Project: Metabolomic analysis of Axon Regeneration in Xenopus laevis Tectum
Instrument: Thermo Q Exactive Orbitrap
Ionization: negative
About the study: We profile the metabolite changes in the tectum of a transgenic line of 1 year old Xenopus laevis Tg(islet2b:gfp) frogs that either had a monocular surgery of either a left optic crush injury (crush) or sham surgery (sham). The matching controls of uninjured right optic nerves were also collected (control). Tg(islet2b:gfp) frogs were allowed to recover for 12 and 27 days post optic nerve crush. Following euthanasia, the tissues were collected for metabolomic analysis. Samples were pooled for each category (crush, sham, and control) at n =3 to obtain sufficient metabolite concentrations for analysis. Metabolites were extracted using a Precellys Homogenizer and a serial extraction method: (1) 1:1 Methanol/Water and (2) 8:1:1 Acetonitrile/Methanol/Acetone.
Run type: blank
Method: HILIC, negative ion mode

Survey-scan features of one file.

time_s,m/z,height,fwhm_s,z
23,423.2333,1.3e3,23,-
23,395.1759,1.2e3,16,-
23,163.9074,1.1e3,10,-
28,189.8920,2.4e3,24,-
28,202.8695,1.5e3,26,-
28,419.2206,1.5e3,17,-
28,237.7954,1.4e3,40,-
28,241.7909,8.1e2,16,-
30,391.1894,2.0e4,14,1
30,178.8798,1.8e4,18,-
30,256.0497,1.3e4,21,1
30,132.8700,1.2e4,10,-
30,345.1837,1.1e4,12,1
30,180.8780,9.8e3,24,-
30,383.1576,9.1e3,14,-
30,300.0969,8.9e3,14,1
30,255.8223,8.8e3,21,-
30,156.0559,8.0e3,16,-
30,228.9940,7.4e3,30,-
30,314.1127,6.6e3,21,-
30,134.8602,6.2e3,19,-
30,226.8013,6.2e3,43,-
30,210.8838,4.9e3,24,-
30,180.8130,4.5e3,24,-
30,165.9023,3.6e3,24,-
30,433.2362,2.4e3,17,-
30,210.9003,2.3e3,16,-
30,208.0592,2.2e3,15,-
30,146.9074,2.1e3,26,-
30,432.0967,2.0e3,18,-
30,156.8724,2.0e3,15,-
30,409.1918,1.8e3,17,-
30,408.1796,1.7e3,26,-
30,332.1232,1.4e3,26,-
30,252.0143,1.3e3,15,-
30,169.9921,1.3e3,21,-
30,353.0764,1.1e3,21,-
30,472.0388,1.1e3,23,-
31,176.8167,2.0e4,24,-
31,248.9607,1.7e4,15,-
